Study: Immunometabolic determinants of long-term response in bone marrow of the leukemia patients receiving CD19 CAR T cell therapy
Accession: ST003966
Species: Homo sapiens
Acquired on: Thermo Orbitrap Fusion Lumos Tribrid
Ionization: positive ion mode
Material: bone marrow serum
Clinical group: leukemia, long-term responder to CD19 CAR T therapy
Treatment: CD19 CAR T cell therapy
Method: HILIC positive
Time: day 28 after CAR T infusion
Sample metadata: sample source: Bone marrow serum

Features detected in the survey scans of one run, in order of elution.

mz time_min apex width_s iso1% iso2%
296.1494 6.49 3.9e5 4 - -
242.0999 6.49 3.6e5 3 - -
268.0727 6.49 2.6e5 5 - -
359.1245 6.49 1.7e5 19 - -
104.0818 6.50 4.8e5 2 - -
211.0534 6.50 3.4e5 11 - -
210.0502 6.50 3.3e5 7 - -
220.1179 6.50 2.6e5 3 - -
264.0545 6.50 1.8e5 8 - -
288.2536 6.50 1.7e5 8 - -
246.0907 6.51 1.4e6 4 9 -
200.9967 6.51 3.8e5 12 - -
335.0456 6.51 2.9e5 5 - -
371.1188 6.51 2.7e5 5 - -
369.1121 6.51 1.6e5 5 - -
388.0882 6.51 1.6e5 5 - -
200.1281 6.52 1.1e6 5 - -
92.0575 6.52 4.9e5 5 - -
228.0198 6.52 4.1e5 19 - -
370.1156 6.52 4.0e5 5 - -
200.0230 6.52 2.6e5 15 - -
408.1230 6.52 2.6e5 3 - -
168.0863 6.52 2.5e5 5 - -
223.0551 6.52 2.2e5 9 - -
283.0305 6.52 2.0e5 5 - -
98.0712 6.52 1.9e5 9 - -
536.1978 6.52 1.7e5 3 - -
186.9932 6.52 1.6e5 7 - -
89.0597 6.52 1.6e5 29 - -
276.1806 6.53 1.1e6 4 - -
221.0921 6.53 1.1e6 12 16 -
91.0541 6.53 8.7e5 5 - -
131.0491 6.53 8.1e5 5 - -
149.0597 6.53 6.7e5 5 - -
108.0524 6.53 6.5e5 5 - -
107.0491 6.53 6.4e5 5 - -
122.0811 6.53 4.9e5 8 - -
336.0488 6.53 4.1e5 6 - -
102.0464 6.53 2.3e5 5 - -
157.0760 6.53 2.3e5 5 - -
